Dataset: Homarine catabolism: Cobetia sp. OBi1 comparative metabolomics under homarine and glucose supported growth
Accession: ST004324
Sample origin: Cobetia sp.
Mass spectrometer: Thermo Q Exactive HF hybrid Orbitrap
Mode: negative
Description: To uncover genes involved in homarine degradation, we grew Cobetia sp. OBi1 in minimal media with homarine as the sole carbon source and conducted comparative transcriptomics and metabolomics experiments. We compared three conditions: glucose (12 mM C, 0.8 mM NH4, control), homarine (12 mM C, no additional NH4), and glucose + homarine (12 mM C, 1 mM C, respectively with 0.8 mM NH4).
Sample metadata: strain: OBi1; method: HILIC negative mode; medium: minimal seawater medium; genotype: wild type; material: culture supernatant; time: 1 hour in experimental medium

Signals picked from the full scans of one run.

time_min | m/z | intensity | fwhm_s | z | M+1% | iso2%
20.05 | 131.036 | 8.7e5 | 23 | - | - | -
20.05 | 105.045 | 7.6e5 | 31 | - | - | -
20.05 | 121.051 | 7.4e5 | 19 | - | - | -
20.05 | 95.024 | 6.6e5 | 27 | - | - | -
20.05 | 130.040 | 6.0e5 | 33 | 1 | 12 | -
20.05 | 133.051 | 5.8e5 | 31 | - | - | -
20.05 | 123.056 | 5.1e5 | 75 | - | - | -
20.12 | 90.970 | 9.5e5 | 18 | - | - | -
20.13 | 132.056 | 1.7e6 | 49 | - | - | -
20.13 | 91.029 | 1.7e6 | 16 | - | - | -
20.21 | 66.009 | 8.2e5 | 7 | - | - | -
20.23 | 83.024 | 2.9e6 | 26 | - | - | -
20.23 | 92.024 | 1.0e6 | 31 | - | - | -
20.23 | 122.035 | 9.4e5 | 19 | 1 | 7 | -
20.23 | 80.964 | 8.1e5 | 17 | - | - | -
20.23 | 121.051 | 7.1e5 | 26 | - | - | -
20.35 | 135.944 | 9.1e5 | 11 | - | - | -
20.39 | 90.970 | 9.6e5 | 19 | - | - | -
20.43 | 61.987 | 1.7e6 | 4 | - | - | -
20.49 | 135.944 | 8.5e5 | 23 | - | - | -
20.51 | 91.029 | 1.4e6 | 10 | - | - | -
20.57 | 91.029 | 1.6e6 | 6 | - | - | -
20.62 | 80.964 | 1.0e6 | 24 | - | - | -
20.62 | 122.035 | 9.8e5 | 19 | - | - | -
20.70 | 90.970 | 9.0e5 | 6 | - | - | -
20.70 | 105.045 | 8.0e5 | 23 | - | - | -
20.84 | 61.987 | 2.1e6 | 14 | - | - | -
20.90 | 122.035 | 8.8e5 | 12 | 1 | 6 | -
20.93 | 61.987 | 2.1e6 | 6 | - | - | -
20.95 | 91.029 | 1.5e6 | 5 | - | - | -
20.95 | 82.029 | 1.0e6 | 47 | - | - | -
21.07 | 122.035 | 9.1e5 | 10 | - | - | -
21.17 | 122.035 | 9.8e5 | 4 | - | - | -
21.17 | 118.040 | 6.9e5 | 45 | - | - | -
21.19 | 80.964 | 1.1e6 | 26 | - | - | -
21.22 | 61.987 | 2.1e6 | 16 | - | - | -
21.23 | 95.024 | 6.6e5 | 38 | - | - | -
21.25 | 66.009 | 7.7e5 | 10 | - | - | -
21.25 | 124.051 | 5.9e5 | 66 | - | - | -
21.28 | 90.970 | 1.0e6 | 35 | - | - | -
21.28 | 61.996 | 7.3e5 | 147 | - | - | -
21.36 | 90.970 | 1.1e6 | 7 | - | - | -
21.36 | 80.964 | 1.0e6 | 19 | - | - | -
21.41 | 68.013 | 1.5e6 | 35 | - | - | -
21.48 | 61.987 | 2.2e6 | 18 | - | - | -
21.53 | 121.051 | 8.5e5 | 56 | - | - | -
21.55 | 91.029 | 1.8e6 | 40 | - | - | -
21.55 | 122.035 | 1.2e6 | 24 | - | - | -
21.55 | 92.024 | 1.1e6 | 74 | - | - | -
21.72 | 90.970 | 1.1e6 | 12 | - | - | -
21.84 | 97.040 | 4.9e5 | 88 | - | - | -
21.86 | 91.029 | 1.6e6 | 15 | - | - | -
21.86 | 80.964 | 9.0e5 | 21 | - | - | -
21.86 | 124.051 | 5.3e5 | 23 | - | - | -
21.94 | 106.040 | 1.3e7 | 12 | - | - | -
21.94 | 109.040 | 4.8e6 | 50 | - | - | -
21.94 | 107.035 | 4.6e6 | 12 | - | - | -
21.94 | 83.024 | 4.2e6 | 13 | - | - | -
21.94 | 91.029 | 2.5e6 | 4 | - | - | -
21.94 | 68.013 | 2.0e6 | 13 | - | - | -
21.94 | 65.013 | 1.8e6 | 7 | - | - | -
21.94 | 145.051 | 1.8e6 | 12 | - | - | -
21.94 | 148.051 | 1.7e6 | 11 | - | - | -
21.94 | 122.035 | 1.7e6 | 5 | 1 | 9 | -
21.94 | 136.051 | 1.6e6 | 12 | - | - | -
21.94 | 92.024 | 1.6e6 | 9 | - | - | -
21.94 | 163.062 | 1.4e6 | 12 | 1 | 8 | -
21.94 | 134.035 | 1.3e6 | 12 | 1 | 7 | -
21.94 | 131.036 | 1.3e6 | 11 | 1 | 6 | -
21.94 | 82.029 | 1.1e6 | 47 | - | - | -
21.94 | 120.056 | 1.1e6 | 46 | - | - | -
21.94 | 95.024 | 1.1e6 | 11 | - | - | -
21.94 | 130.040 | 1.0e6 | 5 | - | - | -
21.94 | 105.045 | 1.0e6 | 13 | - | - | -
21.94 | 175.062 | 1.0e6 | 5 | - | - | -
21.94 | 121.051 | 9.9e5 | 24 | - | - | -
21.94 | 118.040 | 9.7e5 | 12 | - | - | -
21.94 | 133.051 | 8.4e5 | 7 | - | - | -
21.94 | 81.045 | 8.3e5 | 52 | - | - | -
21.94 | 150.067 | 8.1e5 | 12 | - | - | -
21.94 | 82.040 | 8.0e5 | 87 | - | - | -
21.94 | 124.051 | 7.9e5 | 4 | - | - | -
21.94 | 110.035 | 7.9e5 | 12 | - | - | -
21.94 | 123.056 | 7.8e5 | 12 | - | - | -
21.94 | 108.019 | 7.5e5 | 5 | - | - | -
21.94 | 86.024 | 6.9e5 | 87 | - | - | -
21.94 | 65.997 | 6.7e5 | 14 | - | - | -
21.94 | 125.035 | 6.3e5 | 13 | - | - | -
21.94 | 121.040 | 6.1e5 | 50 | - | - | -
21.94 | 98.024 | 5.8e5 | 69 | - | - | -
21.94 | 99.019 | 5.6e5 | 6 | - | - | -
21.94 | 149.046 | 5.4e5 | 12 | - | - | -
21.94 | 111.055 | 5.1e5 | 87 | - | - | -
21.94 | 152.046 | 4.8e5 | 11 | - | - | -
21.94 | 161.046 | 4.6e5 | 11 | - | - | -
21.95 | 61.987 | 2.1e6 | 26 | - | - | -
